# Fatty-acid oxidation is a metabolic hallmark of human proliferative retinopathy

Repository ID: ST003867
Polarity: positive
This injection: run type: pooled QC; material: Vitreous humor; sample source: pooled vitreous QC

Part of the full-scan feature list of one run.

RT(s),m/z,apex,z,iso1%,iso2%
252,267.059,1.5e6,1,11,-
252,338.050,3.6e5,-,-,-
252,446.054,1.8e5,-,-,-
252,444.057,1.8e5,-,-,-
252,285.047,1.3e5,-,-,-
252,342.044,1.0e5,-,-,-
252,128.107,2.5e5,-,-,-
252,245.070,1.6e5,-,-,-
252,214.084,1.3e5,-,-,-
252,628.499,1.2e5,1,41,-
252,209.050,1.1e5,-,-,-
253,144.065,1.1e6,-,-,-
253,204.087,4.4e5,-,-,-
253,259.092,3.7e5,1,16,-
253,167.045,3.2e5,-,-,-
253,115.050,2.7e5,-,-,-
253,340.047,2.7e5,-,-,-
253,228.069,2.1e5,-,-,-
253,210.053,1.4e5,-,-,-
253,151.050,1.3e5,-,-,-
253,341.305,1.2e5,-,-,-
253,323.987,1.1e5,-,-,-
253,270.218,3.3e5,-,-,-
253,116.071,1.7e5,-,-,-
253,231.170,1.0e5,-,-,-
254,570.457,1.9e5,-,-,-
254,191.045,9.7e5,-,-,-
254,125.035,5.9e5,-,-,-
254,223.071,2.2e5,-,-,-
254,246.074,1.7e5,-,-,-
254,336.053,1.7e5,-,-,-
254,177.043,1.6e5,-,-,-
255,227.066,6.8e5,-,-,-
255,227.212,4.7e5,1,16,-
255,193.061,1.1e5,-,-,-
255,366.067,1.2e6,-,-,-
255,368.082,6.4e5,-,-,-
255,384.077,2.4e5,-,-,-
255,214.084,1.7e5,-,-,-
255,348.056,1.6e5,-,-,-
256,158.081,4.3e5,-,-,-
256,419.975,2.2e5,-,-,-
256,285.080,1.1e5,-,-,-
256,286.076,4.1e5,-,-,-
256,171.040,2.9e5,-,-,-
256,280.120,2.6e5,-,-,-
256,214.085,1.5e5,-,-,-
257,373.233,1.2e5,-,-,-
257,112.050,6.9e5,-,-,-
257,286.103,5.5e5,-,-,-
257,185.030,2.1e5,-,-,-
258,534.182,1.8e5,-,-,-
258,191.017,3.3e5,-,-,-
258,614.484,1.5e5,-,-,-
258,248.076,1.1e5,-,-,-
258,403.010,1.0e5,-,-,-
258,279.053,9.9e4,-,-,-
259,210.062,1.1e6,1,8,-
259,141.041,9.8e5,1,4,-
259,170.032,7.6e5,-,-,-
259,184.046,4.9e5,-,-,-
259,158.118,4.1e5,-,-,-
259,392.067,2.7e5,-,-,-
259,298.097,1.6e5,-,-,-
259,224.988,1.3e5,-,-,-
259,169.285,1.1e5,-,-,-
259,142.025,2.4e5,-,-,-
259,212.999,2.0e5,-,-,-
259,147.011,1.4e5,-,-,-
260,195.113,1.2e6,1,9,-
260,314.091,1.4e5,-,-,-
260,129.055,1.3e5,-,-,-
260,415.211,4.6e5,-,-,-
260,144.102,4.2e5,-,-,-
260,368.082,2.1e5,-,-,-
260,356.119,1.0e5,-,-,-
261,214.084,2.1e5,-,-,-
261,126.091,1.4e5,-,-,-
262,138.055,4.1e5,-,-,-
262,195.123,1.3e6,1,9,-
262,169.039,3.5e5,-,-,-
262,169.032,2.9e5,-,-,-
262,133.086,1.8e5,-,-,-
262,401.964,1.1e5,-,-,-
263,232.064,1.5e5,-,-,-
263,120.995,1.4e5,-,-,-
264,80.948,2.2e5,-,-,-
264,141.000,1.7e6,-,-,-
264,154.063,1.1e5,-,-,-
264,282.994,1.1e5,-,-,-
264,408.062,1.0e5,-,-,-
265,205.016,2.6e5,-,-,-
265,104.071,1.5e5,-,-,-
265,110.521,1.2e5,-,-,-
265,258.064,1.1e5,-,-,-
267,244.957,2.9e5,-,-,-
267,302.071,2.5e5,-,-,-
268,220.206,1.2e5,-,-,-
268,205.928,4.0e5,-,-,-
268,185.092,1.6e5,-,-,-
269,244.911,1.0e5,-,-,-
269,206.190,1.2e5,-,-,-
270,366.067,3.5e5,-,-,-
270,160.964,2.0e5,-,-,-
270,274.122,1.4e5,-,-,-
270,70.029,1.2e5,-,-,-
270,121.072,1.1e5,-,-,-
270,88.039,1.4e6,-,-,-
270,191.962,5.1e5,-,-,-
270,201.991,2.9e5,-,-,-
270,193.959,1.5e5,-,-,-
270,74.024,1.5e5,-,-,-
271,550.628,7.0e5,1,44,8
271,116.034,5.2e5,-,-,-
271,172.060,4.6e5,-,-,-
271,150.936,1.7e5,-,-,-
271,248.059,1.2e5,-,-,-
271,522.597,2.3e5,1,36,-
271,220.081,1.7e5,-,-,-
271,658.510,1.1e5,1,43,-
271,99.014,1.0e5,-,-,-
272,119.523,9.6e4,-,-,-
273,199.082,5.4e5,-,-,-
273,171.088,2.6e5,-,-,-
273,302.071,2.4e5,-,-,-
273,245.174,1.4e5,-,-,-
273,341.998,9.9e4,-,-,-
273,273.168,4.5e5,1,14,-
273,148.060,3.1e5,-,-,-
273,199.168,1.7e5,-,-,-
273,242.126,1.5e5,-,-,-
273,271.165,1.4e5,-,-,-
274,190.071,1.0e6,1,7,-
274,462.151,1.5e5,-,-,-
275,246.954,1.8e5,-,-,-
275,91.054,1.1e5,-,-,-
275,142.061,3.3e5,-,-,-
275,99.014,1.2e5,-,-,-
276,210.097,1.8e5,-,-,-
276,225.168,1.6e5,-,-,-
276,115.039,1.4e5,-,-,-
276,220.206,1.2e5,-,-,-
276,265.109,1.1e5,-,-,-
276,168.065,2.1e5,-,-,-
276,214.084,2.1e5,-,-,-
276,185.067,1.1e5,-,-,-
276,175.060,1.1e5,-,-,-
277,89.507,4.8e5,-,-,-
277,376.267,3.6e5,1,26,-
277,326.378,3.1e5,1,30,-
277,91.054,2.6e5,-,-,-
277,121.040,1.9e5,-,-,-
277,151.168,1.7e5,-,-,-
277,174.040,1.4e5,-,-,-
277,235.056,1.4e5,-,-,-
277,140.951,1.2e5,-,-,-
277,655.316,1.0e5,-,-,-
277,360.362,3.3e5,1,24,-
277,254.190,1.8e5,-,-,-
277,369.428,1.2e5,-,-,-
277,353.829,1.0e5,-,-,-
277,215.956,9.5e4,-,-,-
278,332.331,1.4e6,1,23,-
278,298.347,4.3e5,1,28,-
278,99.044,4.1e5,-,-,-
278,267.122,2.0e5,-,-,-
278,72.081,1.5e5,-,-,-
278,122.096,1.3e5,-,-,-
278,171.076,1.2e5,-,-,-
278,141.054,1.1e5,-,-,-
278,163.060,1.1e6,-,-,-
278,203.931,6.6e5,-,-,-
278,144.938,3.1e5,-,-,-
278,157.050,2.0e5,-,-,-
278,129.055,1.4e5,-,-,-
278,154.123,1.2e5,-,-,-
278,245.149,1.1e5,-,-,-
278,125.986,9.7e4,-,-,-
279,141.110,3.7e5,-,-,-
279,110.522,3.3e5,-,-,-
279,257.149,2.4e5,-,-,-
279,266.115,1.9e5,-,-,-
279,184.933,1.3e5,-,-,-
279,147.076,1.1e6,-,-,-
279,247.108,1.1e6,1,13,-
279,129.066,1.0e6,-,-,-
279,99.080,6.5e5,-,-,-
279,84.044,6.2e5,-,-,-
279,204.087,5.5e5,1,11,-
279,136.076,5.3e5,1,9,-
279,170.117,3.1e5,-,-,-
279,270.315,2.8e5,-,-,-
279,187.962,1.1e5,-,-,-
279,234.221,1.1e5,-,-,-
280,97.028,1.6e6,1,6,-
280,304.300,7.4e5,1,26,-
280,331.092,2.9e5,-,-,-
280,282.993,1.9e5,-,-,-
280,219.113,1.8e5,-,-,-
280,408.062,1.7e5,-,-,-
280,254.986,1.4e5,-,-,-
280,312.802,1.1e5,-,-,-
280,101.071,9.8e4,-,-,-
280,162.904,1.4e5,-,-,-
280,244.263,1.2e5,-,-,-
281,186.222,1.2e6,1,15,-
281,262.180,1.1e6,1,19,-
281,230.248,7.4e5,1,14,-
281,368.425,5.3e5,-,-,-
281,116.071,4.2e5,-,-,-
281,91.054,4.0e5,-,-,-
281,214.253,3.4e5,1,18,-
281,320.204,3.2e5,-,-,-
281,213.959,2.8e5,-,-,-
281,258.279,2.4e5,1,18,-
281,288.290,2.1e5,-,-,-
281,354.052,2.1e5,-,-,-
281,242.284,2.1e5,-,-,-
281,312.362,2.0e5,-,-,-
281,284.331,1.7e5,-,-,-
281,182.190,1.5e5,-,-,-
281,200.237,1.4e5,-,-,-
281,256.263,1.4e5,-,-,-
281,277.037,1.3e5,-,-,-
281,304.154,1.1e5,-,-,-
281,192.175,9.8e4,-,-,-
281,141.000,1.5e6,-,-,-
281,251.047,3.9e5,-,-,-
281,185.965,2.9e5,-,-,-
281,186.076,2.7e5,-,-,-
281,81.033,2.6e5,-,-,-
281,139.039,1.8e5,-,-,-
281,157.170,1.7e5,-,-,-
281,420.116,1.6e5,-,-,-
281,76.039,1.5e5,-,-,-
281,123.044,1.5e5,-,-,-
281,336.041,1.3e5,-,-,-
281,235.119,1.2e5,-,-,-
281,102.128,1.1e5,-,-,-
281,287.141,1.0e5,-,-,-
282,205.016,1.3e6,-,-,-
282,223.027,1.1e6,-,-,-
282,258.064,8.2e5,-,-,-
282,109.028,8.1e5,1,7,-
282,163.006,3.4e5,-,-,-
282,120.995,2.7e5,-,-,-
282,271.146,2.3e5,-,-,-
282,240.053,2.2e5,-,-,-
282,175.006,2.0e5,-,-,-
282,208.027,1.8e5,-,-,-
282,187.006,1.7e5,-,-,-
282,229.881,1.7e5,-,-,-
282,246.908,1.5e5,-,-,-
282,227.884,1.4e5,-,-,-
282,246.043,1.4e5,-,-,-
282,126.055,1.1e5,-,-,-
282,231.878,1.1e5,-,-,-
282,162.076,1.6e6,1,7,-
282,182.067,5.4e5,-,-,-
282,128.018,3.8e5,-,-,-
282,368.082,2.9e5,-,-,-
282,386.146,2.7e5,-,-,-
282,372.114,2.6e5,-,-,-
282,226.038,2.4e5,-,-,-
282,318.118,2.4e5,-,-,-
282,262.978,2.0e5,-,-,-
282,415.211,1.8e5,-,-,-
282,311.968,1.7e5,-,-,-
282,215.083,1.7e5,-,-,-
282,330.085,1.7e5,-,-,-
282,151.039,1.1e5,-,-,-
282,288.172,1.0e5,-,-,-
283,223.988,8.1e5,1,6,-
283,111.020,8.0e5,-,-,-
283,169.049,4.6e5,-,-,-
283,187.060,4.0e5,-,-,-
283,99.013,2.0e5,-,-,-
283,182.962,2.0e5,-,-,-
283,200.972,1.4e5,-,-,-
283,354.944,1.4e5,-,-,-
283,271.014,1.4e5,-,-,-
283,123.080,1.2e5,-,-,-
283,89.507,7.8e5,-,-,-
283,306.991,5.3e5,-,-,-
283,97.514,2.9e5,-,-,-
283,112.018,2.8e5,-,-,-
283,304.129,2.8e5,1,15,-
283,310.176,2.6e5,-,-,-
283,165.983,2.2e5,-,-,-
283,108.023,2.1e5,-,-,-
283,308.988,1.8e5,-,-,-
283,342.967,1.3e5,-,-,-
283,356.941,1.2e5,-,-,-
283,283.975,1.0e5,-,-,-
283,265.964,1.0e5,-,-,-
283,702.536,1.0e5,-,-,-
283,312.041,9.7e4,-,-,-
284,110.522,6.5e5,-,-,-
284,243.134,6.4e5,-,-,-
284,109.022,4.2e5,-,-,-
284,184.985,3.9e5,-,-,-
284,174.956,3.2e5,-,-,-
284,229.988,3.0e5,-,-,-
284,99.512,2.3e5,-,-,-
284,131.533,1.2e5,-,-,-
285,154.990,1.2e6,-,-,-
285,139.988,3.3e5,-,-,-
285,331.105,1.8e5,-,-,-
285,130.533,1.3e5,-,-,-
285,174.969,6.7e5,-,-,-
285,159.030,4.9e5,-,-,-
285,287.100,2.7e5,-,-,-
285,215.995,2.4e5,-,-,-
285,280.995,1.5e5,-,-,-
285,211.071,1.2e5,-,-,-
285,282.120,1.1e5,-,-,-
286,113.964,1.4e6,-,-,-
286,276.016,1.8e5,-,-,-
286,155.974,1.1e6,-,-,-
286,197.001,5.5e5,-,-,-
286,234.990,4.1e5,1,14,-
286,214.084,2.8e5,-,-,-
286,195.482,1.2e5,-,-,-
287,214.096,1.6e5,-,-,-
287,77.039,1.4e5,-,-,-
287,204.979,1.2e5,-,-,-
287,176.954,1.0e5,-,-,-
287,150.020,5.7e5,-,-,-
287,167.974,4.3e5,-,-,-
287,185.985,1.5e5,-,-,-
288,146.980,1.2e6,-,-,-
288,180.065,9.3e5,1,8,-
288,209.001,3.2e5,-,-,-
288,258.006,2.8e5,-,-,-
288,195.102,2.6e5,1,17,-
288,98.984,1.6e5,-,-,-
288,109.522,1.8e5,-,-,-
288,410.051,1.7e5,-,-,-
288,138.512,1.2e5,-,-,-
288,199.025,1.0e5,-,-,-
289,210.533,1.2e5,-,-,-
289,159.025,1.3e5,-,-,-
289,84.064,1.0e5,-,-,-
289,255.097,1.0e5,-,-,-
290,104.107,1.5e5,-,-,-
290,170.027,2.1e5,-,-,-
290,142.004,1.4e5,-,-,-
291,89.507,6.2e5,-,-,-
291,275.993,3.3e5,1,11,-
291,203.047,1.5e5,-,-,-
291,219.538,1.0e5,-,-,-
291,154.990,1.4e6,1,4,3
291,213.983,1.2e6,1,5,29
291,212.074,4.0e5,-,-,-
291,451.030,3.1e5,1,19,-
291,283.104,2.7e5,1,21,-
291,627.535,2.3e5,1,47,-
291,149.940,2.2e5,-,-,-
291,170.533,1.6e5,-,-,-
291,173.957,1.6e5,-,-,-
291,171.959,1.5e5,-,-,-
291,87.044,1.5e5,-,-,-
291,98.014,1.3e5,-,-,-
291,73.028,1.2e5,-,-,-
291,152.995,9.7e4,-,-,-
292,244.079,6.1e5,1,11,-
292,159.030,5.0e5,-,-,-
292,270.967,4.5e5,-,-,-
292,170.961,4.3e5,-,-,-
292,311.993,2.1e5,-,-,-
292,391.102,2.0e5,-,-,-
292,272.963,1.4e5,-,-,-
292,167.070,1.2e5,-,-,-
292,220.045,9.8e4,-,-,-
292,365.105,2.4e5,-,-,-
292,240.152,1.7e5,-,-,-
292,383.116,1.7e5,-,-,-
292,516.165,1.4e5,-,-,-
292,294.003,1.4e5,-,-,-
292,176.952,1.3e5,-,-,-
292,129.934,1.3e5,-,-,-
292,221.063,1.1e5,-,-,-
292,282.116,1.0e5,-,-,-
293,281.030,1.6e5,-,-,-
293,161.096,1.5e5,-,-,-
293,99.512,1.3e5,-,-,-
293,200.044,1.2e5,-,-,-
293,215.095,9.8e4,-,-,-
293,416.944,1.0e5,-,-,-
294,239.149,1.6e6,-,-,-
294,138.043,3.7e5,-,-,-
294,256.175,1.2e5,-,-,-
294,214.155,1.2e5,-,-,-
294,160.097,8.1e5,1,8,-
294,281.113,6.6e5,-,-,-
294,223.081,3.6e5,-,-,-
294,269.088,3.0e5,-,-,-
294,215.016,1.7e5,-,-,-
294,140.034,1.2e5,-,-,-
294,257.113,1.1e5,-,-,-
